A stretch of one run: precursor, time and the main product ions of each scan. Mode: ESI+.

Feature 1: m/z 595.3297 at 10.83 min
313.2754|0.39; 314.2778|0.17; 339.2882|0.30; 340.2950|0.10; 509.2578|0.11; 521.2843|0.05; 537.2564|0.11; 549.2776|0.13; 567.3415|0.07; 577.5194|0.16;
578.5339|0.10; 592.4388|0.06; 593.3126|0.06; 595.3285|1.00

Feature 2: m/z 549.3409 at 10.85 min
140.0765|0.05; 161.0608|0.05; 162.0612|0.05; 179.0712|0.11; 185.0806|0.08; 197.0819|0.06; 207.0654|0.15; 225.0755|0.19; 321.1280|0.05; 377.1940|0.20;
437.2211|0.07; 489.3223|0.07; 490.3167|0.05; 549.3398|1.00

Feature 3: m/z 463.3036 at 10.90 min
107.0877|0.04; 121.1008|0.05; 157.1043|0.06; 165.1649|0.04; 242.2077|0.08; 351.1760|0.04; 423.2707|0.07; 425.2843|0.04; 428.3572|0.06; 445.3822|0.10;
447.1690|0.04; 461.3132|0.04; 461.3566|0.08; 463.3018|1.00

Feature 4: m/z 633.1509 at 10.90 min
205.0843|0.06; 267.0011|0.06; 268.9932|0.08; 294.1737|0.07; 357.0692|0.07; 359.0225|0.07; 371.1020|0.19; 372.1001|0.08; 373.1032|0.11; 448.1118|0.08;
630.5293|0.09; 631.4175|0.08; 631.4481|0.07; 633.1478|1.00

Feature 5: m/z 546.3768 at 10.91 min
151.0758|0.38; 163.0881|0.27; 183.0605|0.62; 185.0793|0.38; 207.0716|0.41; 225.0781|0.59; 245.1019|0.33; 281.1332|0.41; 378.1903|0.29; 433.2670|0.24;
483.4273|0.24; 540.0405|0.26; 543.3807|0.39; 546.3755|1.00

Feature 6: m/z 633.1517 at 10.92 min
223.0634|0.06; 224.0651|0.08; 225.0530|0.10; 287.0050|0.06; 300.0656|0.07; 355.0687|0.07; 371.1036|0.09; 373.0987|0.13; 446.1169|0.05; 447.1167|0.05;
448.1099|0.05; 572.3893|0.05; 631.4268|0.08; 633.1508|1.00

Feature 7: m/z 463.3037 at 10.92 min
122.0973|0.04; 153.0795|0.05; 163.1184|0.05; 197.0950|0.05; 225.0400|0.04; 288.1380|0.05; 303.2369|0.04; 371.3523|0.05; 409.3362|0.05; 428.3629|0.05;
445.3659|0.04; 449.3970|0.07; 461.3496|0.06; 463.3029|1.00

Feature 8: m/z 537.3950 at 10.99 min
137.0580|0.08; 237.2199|0.06; 284.2966|0.05; 312.2938|0.06; 462.2575|0.06; 476.3581|0.08; 522.5648|0.05; 534.4283|0.08; 535.2707|0.14; 537.3950|1.00

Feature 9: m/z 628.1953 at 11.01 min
223.0631|0.77; 225.0440|0.37; 266.9982|0.38; 281.0505|0.40; 285.0090|0.72; 299.0613|0.43; 355.0702|0.70; 356.0717|0.25; 357.0679|0.21; 359.0270|0.24;
371.1010|1.00; 372.1011|0.32; 373.0988|0.22; 445.1204|0.24

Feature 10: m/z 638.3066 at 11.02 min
473.2355|0.16; 485.2273|0.11; 503.2461|0.12; 549.2885|0.16; 559.2688|0.94; 560.2728|0.63; 561.2783|0.20; 587.2640|0.35; 588.2635|0.16; 619.2894|0.45;
620.2957|0.18; 635.1470|1.00; 636.1492|0.96; 638.3030|0.92

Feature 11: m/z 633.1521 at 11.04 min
223.0647|0.03; 225.0588|0.03; 283.0477|0.03; 285.0093|0.03; 287.0071|0.04; 299.0624|0.03; 301.0606|0.03; 355.0704|0.03; 357.0693|0.05; 371.1017|0.04;
372.1011|0.04; 373.1000|0.06; 559.2695|0.08; 633.1517|1.00

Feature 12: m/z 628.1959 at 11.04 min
223.0638|0.48; 225.0425|0.28; 266.9989|0.22; 281.0508|0.20; 285.0087|0.34; 297.0819|0.23; 299.0623|0.26; 355.0699|0.43; 356.0699|0.14; 371.1013|1.00;
372.1017|0.38; 373.0999|0.22; 445.1206|0.19; 446.1195|0.12

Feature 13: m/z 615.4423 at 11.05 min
223.0643|0.66; 225.0554|0.33; 267.0036|0.24; 267.9987|0.36; 285.0119|0.21; 287.0072|0.33; 299.0681|0.23; 355.0713|0.55; 356.0703|0.30; 357.0665|0.55;
371.1017|0.43; 372.1015|1.00; 373.0996|0.75; 615.4413|0.31

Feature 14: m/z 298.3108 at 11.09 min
264.2352|0.11; 282.0497|0.04; 298.3095|1.00

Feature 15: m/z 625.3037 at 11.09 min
223.0627|0.42; 224.0606|0.17; 225.0451|0.20; 266.9988|0.19; 281.0503|0.21; 285.0087|0.36; 299.0609|0.33; 355.0684|0.60; 356.0728|0.20; 371.1001|1.00;
372.1011|0.63; 445.1208|0.34; 567.2249|0.13; 625.3033|0.57

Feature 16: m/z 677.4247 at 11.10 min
163.1465|0.13; 279.0854|0.20; 319.0879|0.08; 381.3181|0.08; 393.1496|0.13; 505.2763|0.23; 507.2814|0.09; 565.2932|0.11; 617.4027|0.26; 641.4778|0.09;
645.2662|0.08; 675.4363|0.11; 675.4615|0.09; 677.4220|1.00

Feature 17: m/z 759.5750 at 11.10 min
313.2770|0.11; 323.1124|0.10; 339.2920|0.12; 413.3080|0.09; 434.4039|0.09; 500.3969|0.11; 535.3174|0.10; 588.3363|0.09; 647.4482|0.13; 673.5334|0.10;
703.4424|0.09; 757.5046|0.16; 758.0104|0.18; 759.5719|1.00

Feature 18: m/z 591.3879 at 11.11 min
313.2733|0.14; 339.2826|0.07; 355.0666|0.08; 356.0651|0.08; 367.1321|0.06; 479.2599|0.16; 480.2676|0.06; 571.4027|0.06; 577.5148|0.06; 588.3706|0.06;
588.5104|0.15; 589.4121|0.11; 589.4938|0.09; 591.3875|1.00

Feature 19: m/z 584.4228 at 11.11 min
133.1002|0.10; 145.1008|0.28; 157.1006|0.21; 159.1147|0.11; 171.1167|0.11; 183.1139|0.14; 187.1452|0.13; 211.1503|0.11; 492.3594|0.40; 502.3430|0.11;
565.3964|0.11; 582.3272|0.10; 582.4073|0.16; 584.4224|1.00

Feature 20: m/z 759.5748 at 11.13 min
184.0747|0.14; 259.0881|0.12; 293.1747|0.11; 313.2708|0.11; 406.3384|0.11; 495.2827|0.12; 509.3034|0.10; 647.4530|0.22; 648.4614|0.17; 673.5366|0.19;
674.5335|0.11; 675.5397|0.10; 756.6694|0.10; 759.5754|1.00

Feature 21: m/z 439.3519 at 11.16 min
121.0979|0.14; 133.1002|0.11; 135.0816|0.17; 137.0992|0.11; 139.0390|0.09; 149.0964|0.15; 163.1490|0.09; 191.1436|0.13; 229.1976|0.13; 233.1972|0.12;
401.2881|0.12; 421.3406|0.09; 437.3328|0.10; 439.3508|1.00

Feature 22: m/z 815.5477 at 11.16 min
299.0669|0.07; 300.0617|0.08; 380.3141|0.11; 457.3343|0.09; 477.3157|0.07; 503.0976|0.09; 536.2692|0.08; 749.0101|0.07; 771.5169|0.14; 798.1685|0.07;
798.5222|0.07; 812.5568|0.09; 813.5067|0.07; 815.5491|1.00

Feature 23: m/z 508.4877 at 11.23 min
128.1048|0.07; 153.1263|0.12; 239.2378|0.09; 255.2337|0.20; 256.2339|0.06; 257.2513|0.10; 260.1604|0.08; 268.2624|0.11; 475.4313|0.11; 476.4467|0.06;
489.3302|0.07; 505.3452|0.06; 506.4664|0.23; 508.4880|1.00

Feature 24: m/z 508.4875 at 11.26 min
109.1058|0.06; 237.2201|0.10; 239.2341|0.10; 254.2498|0.05; 257.2615|0.06; 268.2687|0.09; 269.2657|0.07; 275.2645|0.07; 354.3253|0.09; 490.4232|0.07;
505.4062|0.06; 506.3668|0.05; 506.4693|0.13; 508.4872|1.00

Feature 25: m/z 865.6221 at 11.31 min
153.0526|0.09; 365.1902|0.07; 366.1968|0.08; 474.3542|0.16; 475.3576|0.09; 477.3174|0.74; 478.3246|0.27; 479.3179|0.09; 480.3173|0.10; 503.4095|0.07;
556.5268|0.09; 863.5497|0.07; 863.5718|0.07; 865.6206|1.00

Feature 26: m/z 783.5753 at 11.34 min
301.1407|0.04; 393.2973|1.00; 394.3004|0.21; 395.3057|0.05; 413.2662|0.45; 414.2703|0.11

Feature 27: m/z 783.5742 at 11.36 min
301.1419|0.08; 391.2816|0.07; 393.2976|1.00; 394.2997|0.25; 413.2668|0.68; 414.2671|0.26

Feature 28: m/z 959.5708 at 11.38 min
265.2664|0.04; 311.2579|0.06; 313.2696|0.04; 384.2477|0.04; 413.2686|0.07; 414.2706|0.04; 523.5255|0.04; 567.4297|0.05; 572.3922|0.05; 657.3487|0.17;
658.3508|0.07; 798.5245|0.04; 955.6348|0.05; 959.5719|1.00

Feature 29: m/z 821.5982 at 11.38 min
301.1400|0.09; 337.2148|0.09; 357.0744|0.08; 413.2653|0.17; 414.2654|0.09; 429.2406|1.00; 430.2412|0.55; 430.2976|0.10; 430.3317|0.09; 431.2455|0.08;
431.3349|0.11; 817.5488|0.10; 818.5782|0.11; 821.5984|0.48

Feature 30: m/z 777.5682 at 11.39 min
285.0157|0.05; 301.1399|0.20; 311.2580|0.26; 391.2820|0.72; 392.2839|0.14; 393.2967|0.23; 413.2643|1.00; 414.2703|0.26; 474.3080|0.04; 613.4843|0.06;
757.5120|0.04; 774.4327|0.04; 775.5135|0.08; 777.5709|0.62

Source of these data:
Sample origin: Cyanobacteria
MS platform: maXis
Preparation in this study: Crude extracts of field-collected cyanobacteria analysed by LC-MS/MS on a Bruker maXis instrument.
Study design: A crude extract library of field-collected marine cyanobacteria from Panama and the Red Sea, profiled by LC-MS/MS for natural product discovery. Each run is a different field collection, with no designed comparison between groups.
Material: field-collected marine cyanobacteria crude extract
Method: maXis LC-MS/MS
Title: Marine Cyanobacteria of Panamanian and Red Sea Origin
